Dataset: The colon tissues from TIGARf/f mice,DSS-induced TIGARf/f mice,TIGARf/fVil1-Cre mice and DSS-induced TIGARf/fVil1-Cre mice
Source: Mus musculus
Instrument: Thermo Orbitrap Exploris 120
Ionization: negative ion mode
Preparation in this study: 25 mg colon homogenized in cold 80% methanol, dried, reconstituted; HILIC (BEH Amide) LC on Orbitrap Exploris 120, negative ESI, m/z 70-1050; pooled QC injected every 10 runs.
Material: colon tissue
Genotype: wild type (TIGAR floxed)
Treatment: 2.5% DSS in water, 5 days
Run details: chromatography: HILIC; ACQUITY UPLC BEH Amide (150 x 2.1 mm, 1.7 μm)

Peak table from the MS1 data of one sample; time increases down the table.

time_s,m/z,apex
68,346.2359,7.2e5
68,159.0564,7.0e5
68,75.8089,6.8e5
68,645.4287,6.4e5
68,404.1838,4.9e5
68,261.0439,4.8e5
68,236.0963,4.6e5
68,317.1611,4.4e5
68,214.0621,4.2e5
68,671.5196,3.0e5
68,348.2515,1.0e6
68,401.2093,9.5e5
68,625.4597,7.3e5
68,70.8166,7.1e5
68,517.3531,5.3e5
68,447.2700,5.3e5
68,655.4702,5.1e5
68,669.5037,4.9e5
68,399.2182,4.4e5
68,373.0443,4.1e5
68,711.4559,3.9e5
68,935.7069,3.5e5
68,203.0738,4.3e5
68,601.4604,4.0e5
68,667.4874,3.9e5
68,201.0710,3.1e5
69,344.2200,8.7e5
69,375.2199,7.3e5
69,134.0472,4.0e5
69,377.2096,1.0e6
69,559.4715,9.1e5
69,192.0667,5.6e5
69,223.1341,5.0e5
69,307.2278,4.4e5
69,117.9287,7.9e5
69,223.1705,7.7e5
69,393.2272,6.8e5
69,549.3195,5.1e5
69,298.1296,4.9e5
69,639.4575,4.1e5
69,182.0459,3.2e5
69,223.0724,3.0e5
69,478.3648,2.6e5
69,299.0265,6.5e5
69,687.4575,5.5e5
70,271.0608,1.1e6
70,631.4311,6.1e5
70,359.2200,6.1e5
70,375.2567,6.0e5
70,713.5724,6.0e5
70,555.4394,5.6e5
70,691.5987,4.5e5
70,442.2917,3.5e5
70,325.2169,3.4e5
70,432.1935,3.0e5
70,275.2014,2.9e5
70,628.4134,2.6e5
70,393.2669,2.5e5
70,165.0194,1.9e5
70,811.6771,1.0e6
70,313.1914,7.0e5
70,413.2214,5.7e5
70,214.0988,3.7e5
70,609.4397,3.7e5
70,167.8775,2.6e5
70,211.9466,2.2e5
70,312.1721,2.1e5
70,273.1343,2.1e5
70,685.4319,7.0e5
70,135.0447,4.6e5
70,613.4419,3.2e5
70,356.1837,2.3e5
70,618.4315,2.0e5
71,519.4392,7.6e5
71,489.2126,6.9e5
71,422.2134,6.1e5
71,435.2129,3.8e5
71,697.4599,3.3e5
71,431.1945,3.1e5
71,185.1546,2.8e5
71,663.5679,2.8e5
71,172.0642,8.2e5
71,239.2017,5.7e5
71,501.2420,5.4e5
71,346.1766,2.5e5
71,517.2156,1.9e5
71,472.1977,1.7e5
71,325.2750,1.7e5
71,269.0456,5.9e5
71,171.1027,3.1e5
71,155.0098,2.1e5
71,236.0821,1.9e5
71,417.2248,1.7e5
71,443.2468,1.6e5
71,355.2273,1.3e5
71,361.1322,9.6e5
71,505.4236,6.0e5
71,359.2367,5.5e5
71,321.1742,3.5e5
71,587.4268,3.1e5
71,442.1388,2.3e5
71,313.2746,1.8e5
71,435.3589,1.6e5
71,316.9212,1.3e5
71,669.4299,1.3e5
72,312.1802,6.4e5
72,165.0669,5.9e5
72,166.0146,4.6e5
72,477.3919,4.1e5
72,292.1895,4.0e5
72,467.3488,2.8e5
72,323.1896,2.4e5
72,394.1820,2.0e5
72,407.3276,1.6e5
72,379.1427,1.5e5
72,473.2108,5.1e5
72,495.3803,4.4e5
72,311.2593,3.5e5
72,319.2279,3.1e5
72,301.1660,2.6e5
72,255.0662,2.5e5
72,285.1604,2.3e5
72,385.1899,2.0e5
72,407.1860,1.7e5
72,555.2134,1.6e5
72,403.1631,1.5e5
72,489.1853,1.4e5
72,410.3141,8.2e5
72,307.1892,7.8e5
72,337.0389,3.6e5
72,417.3216,2.0e5
72,531.3324,1.7e5
72,503.1915,1.4e5
72,389.2905,1.3e5
72,389.1919,1.2e5
73,259.0724,3.9e5
73,345.2209,1.8e5
73,154.0510,1.7e5
73,337.3112,1.5e5
73,355.1939,1.4e5
73,115.0401,8.1e5
73,333.0075,5.7e5
73,735.3047,1.9e5
73,519.3690,6.8e5
73,331.1891,4.7e5
73,299.0264,4.2e5
73,295.1892,3.5e5
73,429.1914,2.6e5
73,217.0170,2.1e5
73,239.0326,1.9e5
73,172.9579,1.5e5
73,296.2312,1.4e5
73,305.1734,8.3e5
73,379.2461,2.1e5
73,285.0992,1.7e5
73,454.2920,1.6e5
74,387.0256,3.6e5
74,439.3176,2.2e5
74,369.2755,1.9e5
74,469.0289,1.6e5
74,163.0149,1.4e5
74,343.2274,1.4e5
74,201.0669,7.5e5
74,121.0295,7.2e5
74,225.9945,1.3e5
74,317.9902,1.6e5
74,312.1719,1.6e5
75,363.1759,6.0e5
75,284.1480,3.1e5
75,247.1704,2.3e5
75,264.1582,2.1e5
75,355.3212,2.0e5
75,341.1787,1.7e5
75,297.1468,1.7e5
75,527.1829,1.5e5
75,283.2279,1.4e5
75,357.1588,1.3e5
75,215.0462,2.6e5
75,94.9654,1.8e5
75,505.2076,1.3e5
75,474.3220,1.3e5
75,445.1864,7.8e5
75,491.3375,6.4e5
75,84.9512,4.8e5
75,168.0302,1.7e5
75,221.0490,1.3e5
75,519.3690,6.8e5
75,317.1905,6.5e5
75,223.0200,5.0e5
75,149.0609,4.2e5
75,290.1795,3.5e5
75,502.3533,2.1e5
75,459.3476,1.9e5
76,345.2041,1.1e6
76,305.2122,1.1e6
76,197.1547,1.1e6
76,405.2257,6.5e5
76,427.2074,3.1e5
76,408.2006,2.6e5
76,279.1579,2.5e5
76,429.2620,2.4e5
76,361.1777,1.8e5
76,199.9966,3.5e5
76,351.2148,3.2e5
76,396.2667,2.3e5
76,531.3324,1.6e5
76,211.1704,1.5e5
76,397.2566,1.2e5
76,279.1966,7.4e5
76,160.0405,6.7e5
76,315.2541,3.9e5
76,190.8592,1.3e5
76,207.0121,6.1e5
76,267.1578,5.7e5
76,180.0304,3.3e5
76,533.3846,1.4e5
77,381.1654,9.1e5
77,299.1628,7.8e5
77,178.9955,3.3e5
77,315.1368,3.0e5
77,362.1580,3.0e5
77,397.1393,2.7e5
77,267.1238,2.0e5
77,271.9404,1.8e5
77,151.9846,1.4e5
77,463.1685,1.3e5
77,327.1633,1.3e5
77,523.1900,1.3e5
77,225.1108,5.7e5
77,247.8923,2.5e5
77,434.2936,1.4e5
78,323.2593,9.1e5
78,305.0231,6.3e5
78,143.9915,6.2e5
78,244.8971,5.7e5
78,198.9042,3.9e5
78,225.9267,3.1e5
78,223.1703,2.7e5
78,217.0617,1.9e5
78,144.0455,1.6e5
78,313.2749,1.5e5
78,114.0197,1.3e5
78,301.2173,3.4e5
78,362.1715,3.4e5
78,299.0062,2.6e5
78,308.1901,2.3e5
78,116.9725,1.9e5
78,253.2173,1.1e6
78,167.0201,2.7e5
78,227.0938,2.5e5
78,335.2205,2.2e5
78,149.0096,1.5e5
78,496.3837,1.5e5
78,253.0506,6.3e5
78,119.9470,3.1e5
78,262.1483,2.9e5
78,289.1591,2.7e5
78,335.1463,2.5e5
78,403.2470,2.3e5
78,248.0677,2.3e5
78,275.0674,1.6e5
78,256.1167,1.6e5
78,417.1480,1.5e5
79,381.2619,2.6e5
79,275.2017,2.1e5
79,472.3466,6.7e5
79,345.2431,3.6e5
79,151.0513,2.1e5
79,189.0669,1.1e6
79,629.5149,6.1e5
79,307.2279,5.1e5
79,369.2256,3.3e5
79,155.1078,2.6e5
79,711.5186,1.7e5
79,224.1656,1.6e5
79,689.5359,1.6e5
79,224.5151,1.3e5
79,725.5033,1.2e5
80,446.3308,5.7e5
80,287.2228,5.6e5
80,471.3340,1.7e5
80,547.3274,1.5e5
80,565.2372,1.5e5
80,473.2825,1.3e5
80,352.2160,1.3e5
80,178.0509,1.3e5
80,377.2304,1.1e6
80,196.0252,8.8e5
80,275.1434,8.4e5
80,444.3150,5.4e5
80,404.2049,5.1e5
80,483.2339,4.8e5
80,733.4813,3.3e5
80,466.2992,2.5e5
80,459.2342,2.5e5
80,380.2051,2.1e5
80,425.2307,2.0e5
80,417.2049,1.7e5
80,377.1858,1.4e5
80,96.1677,5.6e5
80,273.1861,4.0e5
80,241.1810,3.0e5
80,167.1077,1.6e5
80,709.4813,4.1e5
80,199.0070,3.3e5
80,183.1390,2.6e5
81,418.2993,8.7e5
81,293.2122,5.5e5
81,321.1297,4.1e5
81,241.1444,3.8e5
81,457.2740,3.1e5
81,242.1010,2.8e5
81,317.2121,2.8e5
81,403.1321,2.4e5
81,218.8764,2.3e5
81,333.0854,2.2e5
81,255.1004,2.2e5
81,438.2683,2.2e5
81,315.1125,2.1e5
81,222.1111,1.8e5
81,334.0835,1.3e5
81,96.2792,7.5e5
81,134.8946,6.8e5
81,416.2838,3.7e5
81,950.4736,3.6e5
81,285.2436,3.3e5
81,276.0514,2.7e5
81,379.2468,2.2e5
81,711.4949,1.9e5
81,223.1340,1.3e5
81,171.0775,1.3e5
81,791.5196,1.3e5
81,315.1966,7.9e5
81,412.2527,5.1e5
81,432.2211,5.0e5
81,414.2683,2.2e5
81,455.2583,2.0e5
81,472.2710,2.0e5
81,229.0618,1.9e5
81,161.9137,1.8e5
81,952.4887,1.5e5
82,235.1703,9.5e5
82,96.3916,4.4e5
82,234.0407,3.9e5
82,267.1238,3.8e5
82,685.4804,3.8e5
82,191.1805,2.4e5
82,252.1242,2.2e5
82,399.2170,1.7e5
82,923.5065,7.4e5
82,498.3547,7.2e5
82,93.6126,4.7e5
82,925.5194,4.3e5
82,470.3243,4.3e5
82,169.1235,4.1e5
82,965.4275,2.9e5
82,96.6156,2.8e5
82,96.5032,2.8e5
82,340.2020,2.8e5
82,165.0306,2.6e5
82,353.2303,2.5e5
82,1029.5080,2.5e5
82,169.8773,1.8e5
82,927.5332,1.7e5
82,96.7271,1.6e5
82,93.9490,1.5e5
82,484.3389,1.4e5
82,427.2848,1.4e5
82,298.1451,1.3e5
82,126.9050,1.3e5
82,287.9943,1.1e6
82,839.4860,1.1e6
82,93.5011,9.5e5
82,281.2123,7.5e5
82,461.3768,5.5e5
82,505.2078,5.0e5
82,765.5075,4.0e5
82,93.7250,3.5e5
82,227.1653,3.4e5
82,442.2915,2.6e5
82,863.4862,2.5e5
82,486.3186,2.3e5
82,508.1824,2.3e5
82,963.4780,2.3e5
82,951.4812,2.2e5
82,93.8364,2.0e5
82,397.2218,1.9e5
82,561.4878,1.9e5
82,260.0565,1.9e5
82,194.0823,1.8e5
82,514.3494,1.7e5
82,287.1403,1.5e5
82,250.1448,1.5e5
82,159.9392,1.4e5
82,216.3784,1.3e5
82,607.4659,1.3e5
82,557.4576,1.0e6
82,90.9458,9.9e5
82,88.1677,8.2e5
82,559.4732,8.2e5
